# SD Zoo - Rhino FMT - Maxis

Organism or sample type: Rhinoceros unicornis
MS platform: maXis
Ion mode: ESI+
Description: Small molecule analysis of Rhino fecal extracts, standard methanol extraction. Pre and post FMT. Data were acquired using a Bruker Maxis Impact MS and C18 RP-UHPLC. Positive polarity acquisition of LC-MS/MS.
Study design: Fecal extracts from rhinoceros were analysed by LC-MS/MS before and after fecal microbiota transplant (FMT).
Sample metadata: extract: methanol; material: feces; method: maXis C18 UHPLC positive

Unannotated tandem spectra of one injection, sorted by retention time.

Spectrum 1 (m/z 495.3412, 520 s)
data <- data.frame(m_z = c(495.3419, 123.0418, 237.1062, 251.1278, 493.2328, 124.0445, 197.0771, 253.1417, 193.0815, 223.0957, 209.0764, 205.0863, 309.1665, 323.1092),
  I = c(100, 7, 7, 6, 5, 4, 4, 4, 4, 4, 3, 3, 3, 3))

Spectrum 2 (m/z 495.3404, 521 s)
data <- data.frame(m_z = c(495.3413, 123.0399, 181.0821, 237.1115, 311.1472, 151.0743, 493.2401, 493.2916, 137.0600, 209.0770, 179.0667, 223.0913, 307.1506, 193.0852),
  I = c(100, 8, 8, 8, 5, 4, 4, 4, 4, 4, 4, 4, 4, 4))

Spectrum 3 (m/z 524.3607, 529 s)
data <- data.frame(m_z = c(524.3583, 181.0816, 123.0409, 293.1404, 521.2575, 522.5955, 237.1079, 295.1504, 223.0946, 197.0786, 195.1028, 277.1411, 521.3636, 251.1196),
  I = c(100, 5, 5, 5, 4, 4, 4, 4, 4, 3, 3, 3, 3, 3))

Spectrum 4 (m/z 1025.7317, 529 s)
data <- data.frame(m_z = c(1025.7321, 323.1520, 453.2390),
  I = c(100, 3, 3))

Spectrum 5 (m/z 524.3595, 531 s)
data <- data.frame(m_z = c(524.3599, 209.0780, 181.0793, 123.0410, 295.1489, 237.1083, 223.0948, 197.0827, 521.2606, 193.0803, 179.0669, 163.0732, 281.1357, 279.1217),
  I = c(100, 8, 7, 6, 5, 4, 4, 3, 3, 3, 3, 3, 3, 3))

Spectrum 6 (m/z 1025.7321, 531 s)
data <- data.frame(m_z = c(1025.7341, 123.0406, 444.2025, 461.2357, 680.8000),
  I = c(100, 2, 1, 1, 1))

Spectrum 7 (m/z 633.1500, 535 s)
data <- data.frame(m_z = c(633.1476, 123.0421, 237.1105, 255.1165, 631.4583, 329.2404, 631.3230, 329.1518, 385.1838, 137.0568, 223.0621, 181.0833, 267.1149, 269.1365),
  I = c(100, 10, 8, 8, 8, 8, 7, 5, 5, 5, 5, 4, 4, 4))

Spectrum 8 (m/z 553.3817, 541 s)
data <- data.frame(m_z = c(553.3817, 550.6296, 237.1084, 251.1291, 197.0786, 193.0826, 551.2578, 137.0580, 123.0416, 179.0660, 209.0820, 293.1376, 551.3822, 181.0809),
  I = c(100, 5, 5, 5, 5, 4, 4, 4, 4, 4, 3, 3, 3, 3))

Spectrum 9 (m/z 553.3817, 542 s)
data <- data.frame(m_z = c(553.3818, 123.0420, 237.1107, 550.6326, 221.1129, 551.2728, 181.0867, 195.1001, 223.0929, 211.0928, 307.1543, 137.0577, 235.1267, 551.3439),
  I = c(100, 5, 4, 3, 3, 2, 2, 2, 2, 2, 2, 2, 2, 2))

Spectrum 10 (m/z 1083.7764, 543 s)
data <- data.frame(m_z = c(1083.7771, 417.2037, 397.1917, 417.1560),
  I = c(100, 2, 2, 2))

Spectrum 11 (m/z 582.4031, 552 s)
data <- data.frame(m_z = c(582.4023, 137.0585, 123.0415, 197.0774, 237.1104, 177.0875, 309.1641, 281.1370, 181.0824, 193.0878, 323.1516, 205.0839, 253.1398, 207.0994),
  I = c(100, 3, 2, 2, 2, 2, 2, 2, 2, 1, 1, 1, 1, 1))

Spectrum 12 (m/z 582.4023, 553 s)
data <- data.frame(m_z = c(582.4025, 181.0856, 295.1526, 137.0587, 209.0778, 123.0404, 558.0178, 193.0835, 195.1000, 283.1205, 323.1848, 223.0947, 221.0813, 237.1094),
  I = c(100, 2, 2, 1, 1, 1, 1, 1, 1, 1, 1, 1, 1, 1))
